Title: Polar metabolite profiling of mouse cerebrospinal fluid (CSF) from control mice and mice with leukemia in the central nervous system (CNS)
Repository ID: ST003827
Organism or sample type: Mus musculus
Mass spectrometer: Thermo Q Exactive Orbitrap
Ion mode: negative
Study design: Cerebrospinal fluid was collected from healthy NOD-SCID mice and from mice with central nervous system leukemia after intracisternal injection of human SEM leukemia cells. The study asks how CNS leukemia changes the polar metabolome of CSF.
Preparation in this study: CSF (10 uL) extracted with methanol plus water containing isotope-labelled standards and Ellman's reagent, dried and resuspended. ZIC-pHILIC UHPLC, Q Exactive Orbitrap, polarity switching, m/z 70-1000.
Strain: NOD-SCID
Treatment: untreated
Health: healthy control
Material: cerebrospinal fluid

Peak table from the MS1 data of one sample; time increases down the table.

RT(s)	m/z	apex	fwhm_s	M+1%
110	309.154	2.4e6	11	-
110	280.953	2.4e6	7	-
110	224.002	2.1e6	12	-
110	365.989	1.8e6	12	-
110	257.990	1.8e6	11	-
110	294.179	1.8e6	11	-
110	105.751	1.8e6	13	-
110	209.086	1.8e6	11	-
110	426.988	1.8e6	13	-
110	185.969	1.7e6	17	-
110	366.982	1.7e6	9	-
110	94.226	1.6e6	8	-
110	382.998	1.6e6	8	-
110	281.122	1.4e6	6	-
110	168.966	1.4e6	14	-
110	239.060	1.4e6	6	-
110	122.991	1.3e6	17	-
110	633.092	1.3e6	6	-
110	94.753	1.2e6	13	-
110	210.041	1.2e6	17	-
110	151.981	1.2e6	11	-
110	724.161	1.1e6	14	-
110	269.131	1.1e6	8	-
110	673.159	1.0e6	5	-
110	346.033	9.7e5	6	-
110	421.038	9.6e5	10	-
110	239.129	9.3e5	22	-
110	879.979	9.3e5	6	-
110	249.153	9.0e5	10	-
110	394.007	8.3e5	9	-
110	693.132	7.5e5	8	-
110	420.238	7.3e5	9	-
110	80.131	7.1e5	10	-
110	373.992	7.0e5	12	-
110	355.196	6.9e5	11	-
110	391.216	6.1e5	13	-
110	150.015	5.6e5	6	-
110	255.106	5.0e5	4	-
112	353.975	8.7e5	11	-
112	334.002	7.2e5	11	-
112	311.150	4.8e5	5	-
112	305.975	2.3e6	7	-
112	226.006	2.0e6	8	-
112	199.170	1.4e6	13	-
112	321.001	1.2e6	5	-
112	354.197	1.1e6	12	-
112	279.124	1.0e6	11	-
112	363.978	1.0e6	9	-
112	251.096	9.8e5	8	-
112	378.813	8.9e5	6	-
112	337.947	7.7e5	5	-
112	379.205	7.6e5	15	-
112	362.993	7.6e5	6	-
112	319.192	7.4e5	16	-
112	267.025	7.0e5	8	-
112	156.996	6.9e5	9	-
112	275.007	6.2e5	8	-
112	94.335	6.0e5	11	-
112	316.011	6.0e5	4	-
112	107.991	5.9e5	13	-
112	225.928	5.5e5	9	-
112	288.016	5.0e5	11	-
112	255.197	4.9e5	5	-
114	393.023	4.2e6	14	-
114	212.002	1.8e6	13	-
114	427.000	1.5e6	13	-
114	313.239	1.2e6	12	-
114	195.070	1.1e6	6	-
114	275.014	1.1e6	4	-
114	229.145	1.1e6	8	-
114	236.096	1.1e6	8	-
114	698.010	9.1e5	6	-
114	671.388	8.9e5	13	-
114	267.160	8.9e5	3	-
114	621.352	8.3e5	10	-
114	241.072	7.9e5	13	-
114	331.192	7.3e5	17	-
114	241.181	7.2e5	10	-
114	438.991	7.1e5	5	-
114	289.980	6.1e5	8	-
114	332.686	6.0e5	7	-
114	376.714	5.6e5	8	-
114	243.011	5.0e5	3	-
114	349.167	4.6e5	13	-
115	550.963	4.2e6	13	-
115	583.335	1.5e6	11	-
115	315.255	7.3e5	13	-
115	239.096	6.6e5	8	-
115	306.027	4.6e5	5	-
115	350.985	2.5e6	13	-
115	503.973	2.5e6	9	25
115	343.260	1.8e6	14	-
115	327.218	1.3e6	14	-
115	376.211	1.3e6	13	-
115	269.139	1.2e6	11	-
115	347.692	9.4e5	3	-
115	251.483	9.1e5	9	-
115	369.203	9.0e5	7	-
115	201.150	8.1e5	8	-
115	227.165	7.3e5	9	-
